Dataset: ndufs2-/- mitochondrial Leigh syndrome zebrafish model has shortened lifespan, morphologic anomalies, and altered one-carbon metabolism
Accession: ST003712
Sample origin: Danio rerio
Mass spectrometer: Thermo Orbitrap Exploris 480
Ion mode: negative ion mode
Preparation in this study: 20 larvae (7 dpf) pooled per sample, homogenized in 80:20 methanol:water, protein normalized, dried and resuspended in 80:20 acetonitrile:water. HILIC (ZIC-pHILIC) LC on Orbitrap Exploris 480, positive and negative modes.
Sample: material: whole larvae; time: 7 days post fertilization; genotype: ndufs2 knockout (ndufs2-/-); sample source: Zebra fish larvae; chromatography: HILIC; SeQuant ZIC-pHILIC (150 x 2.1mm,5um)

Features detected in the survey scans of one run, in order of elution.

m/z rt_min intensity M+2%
208.119 4.80 1.4e5 -
256.237 4.82 2.1e6 -
468.080 4.82 9.0e5 -
207.040 4.82 5.7e5 -
236.075 4.82 4.3e5 -
303.084 4.82 3.6e5 -
309.026 4.82 3.6e5 -
379.063 4.82 2.8e5 -
480.240 4.82 2.1e5 -
550.083 4.82 2.1e5 -
127.004 4.82 2.0e5 -
171.020 4.82 1.7e5 -
575.179 4.82 1.6e5 -
408.078 4.82 1.5e5 -
173.005 4.82 1.4e5 -
1054.667 4.82 1.4e5 -
280.087 4.85 1.5e6 -
178.037 4.85 9.6e5 -
217.035 4.85 6.0e5 -
136.029 4.85 5.8e5 -
174.078 4.85 2.4e5 -
379.101 4.85 2.3e5 -
150.042 4.85 1.7e5 -
353.047 4.85 1.5e5 -
295.091 4.87 9.5e5 -
236.075 4.87 4.5e5 -
277.087 4.87 4.1e5 -
171.008 4.87 4.0e5 -
294.097 4.87 3.4e5 -
320.041 4.87 2.7e5 -
295.095 4.87 2.6e5 -
226.777 4.87 2.3e5 -
239.057 4.87 2.1e5 -
161.082 4.87 2.0e5 -
92.026 4.87 1.9e5 -
297.280 4.87 1.6e5 -
785.154 4.87 1.4e5 -
264.074 4.87 1.4e5 -
165.023 4.90 1.4e6 -
161.046 4.90 1.1e6 -
272.056 4.90 6.7e5 -
569.127 4.90 5.9e5 -
532.169 4.90 5.8e5 -
159.067 4.90 5.2e5 -
554.156 4.90 3.8e5 -
354.041 4.90 3.3e5 -
294.073 4.90 3.1e5 -
346.162 4.90 2.7e5 -
534.109 4.90 2.7e5 -
901.467 4.90 2.6e5 -
227.104 4.90 2.6e5 -
218.069 4.90 2.5e5 -
294.101 4.90 2.5e5 -
894.611 4.90 1.9e5 -
243.161 4.90 1.8e5 -
469.083 4.90 1.7e5 -
233.009 4.90 1.7e5 -
138.056 4.90 1.7e5 -
519.153 4.90 1.6e5 -
287.084 4.90 1.5e5 -
267.234 4.90 1.4e5 -
237.076 4.92 1.5e6 -
553.154 4.92 1.5e6 -
293.052 4.92 9.1e5 -
352.043 4.92 8.9e5 -
410.074 4.92 4.5e5 -
249.110 4.92 3.5e5 -
245.078 4.92 3.3e5 -
144.067 4.92 3.2e5 -
218.104 4.92 2.6e5 -
274.053 4.92 2.3e5 -
131.072 4.92 2.1e5 -
302.005 4.92 1.9e5 -
886.202 4.92 1.9e5 -
870.228 4.92 1.8e5 -
511.122 4.92 1.7e5 -
183.030 4.92 1.6e5 -
727.149 4.92 1.5e5 -
254.221 4.92 1.4e5 -
476.103 4.92 1.4e5 -
394.100 4.94 1.2e6 -
252.088 4.94 1.1e6 -
495.148 4.94 6.0e5 -
906.460 4.94 3.0e5 -
192.990 4.94 2.6e5 -
219.099 4.94 1.6e5 -
213.186 4.94 1.5e5 -
159.030 4.97 7.5e5 -
286.031 4.97 2.9e5 -
887.452 4.97 2.8e5 -
236.087 4.97 2.3e5 -
305.125 4.97 2.1e5 -
241.181 4.97 1.7e5 -
296.035 4.97 1.6e5 -
175.025 4.99 2.0e6 -
299.075 4.99 1.2e6 -
318.083 4.99 9.5e5 -
210.045 4.99 7.2e5 -
285.086 4.99 4.7e5 -
387.079 4.99 4.1e5 -
232.120 4.99 3.6e5 -
587.162 4.99 2.9e5 -
365.097 4.99 2.2e5 -
201.125 4.99 1.8e5 -
191.045 4.99 1.7e5 -
403.053 4.99 1.7e5 -
185.010 5.02 1.3e6 -
294.038 5.02 6.5e5 -
474.163 5.02 2.1e5 -
321.057 5.02 1.7e5 -
115.004 5.04 1.5e6 -
147.047 5.04 3.1e5 -
261.061 5.04 2.8e5 -
334.057 5.04 2.0e5 -
207.014 5.04 1.7e5 -
112.052 5.06 1.3e6 -
158.046 5.06 1.1e6 -
201.026 5.06 8.7e5 -
362.109 5.06 5.2e5 -
191.083 5.06 2.5e5 -
266.079 5.06 2.5e5 -
229.089 5.06 1.8e5 -
378.083 5.06 1.7e5 -
625.360 5.06 1.5e5 -
129.037 5.09 4.2e5 -
277.057 5.09 3.8e5 -
149.043 5.09 2.9e5 -
331.092 5.09 2.1e5 -
295.115 5.09 2.0e5 -
168.028 5.09 1.7e5 -
232.048 5.09 1.5e5 -
185.044 5.11 1.4e6 -
229.070 5.11 1.2e6 -
420.114 5.11 7.2e5 -
201.018 5.11 2.9e5 -
160.999 5.11 1.7e5 -
115.004 5.14 1.3e6 -
436.088 5.14 2.7e5 -
254.040 5.14 2.5e5 -
207.088 5.14 2.3e5 -
245.044 5.14 2.1e5 -
255.237 5.14 2.0e5 -
203.074 5.16 1.2e6 -
471.150 5.16 3.3e5 -
202.077 5.16 2.8e5 -
204.067 5.16 2.2e5 -
175.098 5.16 1.7e5 -
303.002 5.16 1.7e5 -
213.039 5.16 1.6e5 -
85.005 5.18 1.5e6 -
211.062 5.18 9.5e5 -
234.059 5.18 2.8e5 -
285.272 5.18 2.1e5 -
323.095 5.18 2.1e5 -
162.023 5.18 1.6e5 -
112.041 5.18 1.6e5 -
187.109 5.21 3.8e5 -
612.163 5.21 2.1e5 -
404.083 5.21 1.8e5 -
104.036 5.21 1.5e5 -
101.025 5.23 1.6e6 -
124.002 5.23 7.3e5 -
551.138 5.23 2.6e5 -
179.035 5.23 2.3e5 -
192.042 5.23 2.0e5 -
405.092 5.23 1.9e5 -
96.009 5.23 1.7e5 -
235.061 5.25 1.0e6 -
192.053 5.25 5.9e5 -
216.053 5.25 5.6e5 -
180.053 5.25 4.9e5 -
172.098 5.25 4.3e5 -
190.037 5.25 4.2e5 -
92.975 5.25 2.2e5 -
385.063 5.25 1.8e5 -
529.156 5.28 2.0e6 -
156.991 5.28 1.9e6 -
469.135 5.28 1.6e6 -
297.060 5.28 1.3e6 -
217.120 5.28 8.1e5 -
514.674 5.28 2.3e5 -
164.003 5.28 2.2e5 -
316.067 5.28 2.0e5 -
158.989 5.28 1.8e5 -
270.041 5.28 1.8e5 -
231.550 5.28 1.6e5 -
188.093 5.28 1.6e5 -
128.036 5.30 1.3e6 -
147.067 5.30 3.8e5 -
272.041 5.30 2.0e5 -
257.240 5.30 1.8e5 -
160.008 5.30 1.5e5 -
537.666 5.33 6.3e5 -
458.091 5.33 2.0e5 -
256.046 5.33 2.0e5 -
424.075 5.33 1.5e5 -
190.037 5.35 5.5e5 -
283.131 5.35 4.9e5 -
352.090 5.35 3.5e5 -
187.062 5.35 2.1e5 -
